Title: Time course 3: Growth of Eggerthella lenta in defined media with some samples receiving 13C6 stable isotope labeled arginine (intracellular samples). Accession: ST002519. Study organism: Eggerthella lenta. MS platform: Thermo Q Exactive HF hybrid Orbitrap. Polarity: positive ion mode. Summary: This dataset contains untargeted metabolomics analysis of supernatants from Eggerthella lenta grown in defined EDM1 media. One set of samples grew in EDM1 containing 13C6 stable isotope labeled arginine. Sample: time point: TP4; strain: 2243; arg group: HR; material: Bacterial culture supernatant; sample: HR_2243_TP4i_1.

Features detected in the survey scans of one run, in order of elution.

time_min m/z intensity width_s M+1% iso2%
7.64 117.0678 2.3e5 3 - -
7.64 362.0202 1.0e5 5 - -
7.65 206.1039 9.4e4 7 - -
7.65 216.0808 8.7e4 5 - -
7.65 214.0603 6.6e4 15 - -
7.66 182.0815 5.5e5 6 10 -
7.66 116.0623 2.8e5 5 - -
7.66 294.9393 2.7e5 5 - -
7.66 214.0706 2.7e5 4 - -
7.66 121.0782 1.8e5 5 - -
7.66 498.9021 1.6e5 5 - -
7.66 136.0759 1.6e5 38 - -
7.66 121.0647 1.3e5 4 - -
7.66 170.0805 6.5e4 9 - -
7.66 634.8771 5.4e4 5 - -
7.66 702.8639 4.8e4 3 - -
7.67 362.9268 4.7e5 5 - -
7.67 64.0160 4.6e5 4 - -
7.67 233.0389 4.0e5 6 - -
7.67 430.9145 3.0e5 5 - -
7.67 214.1492 2.3e5 10 - -
7.67 246.1160 2.1e5 6 - -
7.67 121.1129 2.0e5 5 - -
7.67 566.8894 1.6e5 4 - -
7.67 121.0961 1.6e5 8 - -
7.67 218.1518 1.5e5 6 - -
7.67 86.0602 1.4e5 27 - -
7.67 245.1129 1.3e5 5 - -
7.67 207.1070 1.2e5 8 - -
7.67 116.0611 1.2e5 4 - -
7.67 363.9971 1.2e5 7 - -
7.67 117.0771 1.1e5 4 - -
7.67 158.0195 1.0e5 13 - -
7.67 431.9848 9.1e4 5 - -
7.67 369.0140 8.7e4 5 - -
7.67 501.9879 8.1e4 5 - -
7.67 109.0762 6.4e4 21 - -
7.67 366.0130 6.4e4 5 - -
7.67 220.1677 5.8e4 4 - -
7.67 140.0684 4.6e4 11 - -
